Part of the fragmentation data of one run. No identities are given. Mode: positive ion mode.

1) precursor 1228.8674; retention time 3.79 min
{131.0708, 3%}
{582.9107, 3%}
{1105.5405, 3%}
{1198.7518, 7%}
{1225.0759, 3%}
{1228.8619, 100%}
{1228.8817, 51%}

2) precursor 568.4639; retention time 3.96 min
{465.2180, 23%}
{465.2271, 23%}
{465.2485, 23%}
{551.4423, 31%}
{568.4595, 100%}

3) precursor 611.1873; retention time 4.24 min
{59.0684, 6%}
{355.0619, 12%}
{356.0663, 19%}
{594.4761, 12%}
{611.1824, 100%}
{611.1929, 81%}

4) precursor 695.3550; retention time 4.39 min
{695.2443, 10%}
{695.3188, 32%}
{695.3449, 100%}
{695.3598, 96%}
{695.4306, 16%}
{695.4865, 16%}
{695.4940, 21%}
{695.5089, 31%}
{695.5237, 16%}
{695.5461, 16%}

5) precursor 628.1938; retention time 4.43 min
{223.0645, 19%}
{371.0938, 34%}
{371.0993, 45%}
{371.1075, 26%}
{371.1129, 22%}
{371.1265, 19%}
{445.1080, 22%}
{445.1259, 22%}
{628.1960, 100%}
{628.2031, 92%}

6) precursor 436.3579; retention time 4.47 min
{113.1259, 22%}
{149.0207, 55%}
{167.0321, 34%}
{391.2695, 66%}
{391.2806, 100%}
{419.3573, 34%}
{419.3717, 77%}
{419.3862, 55%}

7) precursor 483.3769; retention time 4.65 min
{59.0619, 5%}
{221.1395, 10%}
{474.8478, 15%}
{474.8539, 15%}
{474.8632, 25%}
{474.8693, 30%}
{475.3528, 10%}
{483.3771, 100%}

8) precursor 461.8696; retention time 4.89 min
{341.0215, 20%}
{429.0710, 15%}
{429.0828, 40%}
{429.0945, 25%}
{445.1099, 65%}
{445.1159, 100%}
{445.1367, 30%}
{453.3570, 20%}
{461.8742, 30%}

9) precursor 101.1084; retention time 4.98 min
{55.0571, 5%}
{55.0644, 5%}
{58.0672, 5%}
{59.0510, 5%}
{59.0619, 26%}
{59.0738, 5%}
{82.9998, 5%}
{86.0994, 5%}
{101.1088, 100%}

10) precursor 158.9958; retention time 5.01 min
{98.9749, 100%}
{98.9778, 73%}
{99.9825, 7%}
{158.9959, 16%}

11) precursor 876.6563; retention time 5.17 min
{269.2803, 7%}
{635.3943, 7%}
{640.5368, 7%}
{666.8955, 7%}
{712.9141, 7%}
{744.9858, 7%}
{754.6774, 7%}
{757.0430, 7%}
{876.6606, 99%}
{876.6689, 100%}

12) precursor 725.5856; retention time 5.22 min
{725.5109, 45%}
{725.5186, 39%}
{725.5262, 33%}
{725.5376, 39%}
{725.5452, 39%}
{725.5566, 28%}
{725.5680, 95%}
{725.5833, 50%}
{725.5909, 100%}
{725.6061, 72%}

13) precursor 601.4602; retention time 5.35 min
{87.0473, 6%}
{601.4588, 94%}
{601.4658, 100%}

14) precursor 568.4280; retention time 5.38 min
{59.0596, 5%}
{551.4476, 15%}
{566.6976, 10%}
{568.4210, 100%}
{568.4311, 55%}

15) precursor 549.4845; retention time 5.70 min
{540.9022, 25%}
{541.4083, 19%}
{549.4828, 100%}

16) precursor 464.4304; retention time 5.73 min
{74.0978, 22%}
{447.1066, 45%}
{447.1275, 28%}
{447.3815, 22%}
{447.3964, 100%}
{447.4024, 72%}
{447.4144, 55%}
{447.4203, 33%}
{464.4316, 45%}

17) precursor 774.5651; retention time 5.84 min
{184.0794, 4%}
{774.5620, 100%}
{774.5698, 78%}

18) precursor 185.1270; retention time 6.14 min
{69.0706, 14%}
{84.0807, 44%}
{126.0868, 28%}
{142.9336, 28%}
{170.0899, 28%}
{185.1256, 100%}

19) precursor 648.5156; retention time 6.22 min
{184.0676, 5%}
{185.0773, 10%}
{604.8971, 5%}
{605.0013, 10%}
{648.5163, 95%}
{648.5235, 100%}

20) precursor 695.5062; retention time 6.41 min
{59.0654, 4%}
{695.5061, 100%}
{695.5135, 57%}

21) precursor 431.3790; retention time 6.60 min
{58.9121, 3%}
{242.1367, 3%}
{256.1314, 3%}
{276.2027, 3%}
{431.3746, 91%}
{431.3805, 100%}

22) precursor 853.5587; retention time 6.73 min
{185.0774, 5%}
{853.5537, 100%}
{853.5620, 63%}

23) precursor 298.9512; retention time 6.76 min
{59.0609, 32%}
{216.9554, 32%}
{238.8961, 32%}
{249.2479, 32%}
{267.2527, 32%}
{281.0327, 32%}
{282.2800, 32%}
{282.2848, 48%}
{298.9507, 100%}

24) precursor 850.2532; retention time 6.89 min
{371.0956, 9%}
{445.1129, 9%}
{778.5106, 9%}
{850.2426, 45%}
{850.2549, 100%}
{850.2631, 36%}

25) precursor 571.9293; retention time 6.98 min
{102.1332, 5%}
{563.9106, 11%}
{571.9309, 100%}
{571.9377, 55%}

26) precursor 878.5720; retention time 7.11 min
{878.5383, 47%}
{878.5509, 78%}
{878.5635, 100%}
{878.5802, 70%}
{878.5886, 43%}
{878.6011, 30%}
{878.6096, 17%}
{878.6179, 21%}
{878.6389, 21%}
{878.6556, 21%}

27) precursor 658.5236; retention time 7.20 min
{497.3652, 9%}
{497.3715, 27%}
{497.3778, 22%}
{497.3841, 27%}
{497.3936, 31%}
{497.3999, 22%}
{641.4976, 14%}
{658.5140, 64%}
{658.5212, 100%}
{658.5285, 50%}

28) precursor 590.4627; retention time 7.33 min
{58.8916, 3%}
{59.0576, 3%}
{59.0619, 8%}
{59.0760, 5%}
{414.2087, 3%}
{415.9820, 3%}
{440.8872, 3%}
{590.4559, 70%}
{590.4627, 87%}
{590.4696, 100%}

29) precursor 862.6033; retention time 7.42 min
{804.5259, 53%}
{804.5340, 53%}
{804.5420, 68%}
{804.5580, 99%}
{804.5660, 68%}
{804.5781, 38%}
{862.5969, 100%}
{862.6052, 70%}

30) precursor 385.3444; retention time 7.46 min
{59.0620, 14%}
{59.0674, 19%}
{385.3400, 52%}
{385.3455, 100%}

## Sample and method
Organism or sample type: Homo sapiens
Preparation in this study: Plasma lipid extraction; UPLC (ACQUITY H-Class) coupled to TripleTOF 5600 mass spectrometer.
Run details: clinical group: healthy control; material: plasma
Study: Comparable plasma lipid changes in patients with high-grade cervical intraepithelial neoplasia and patients with cervical cancer
Accession: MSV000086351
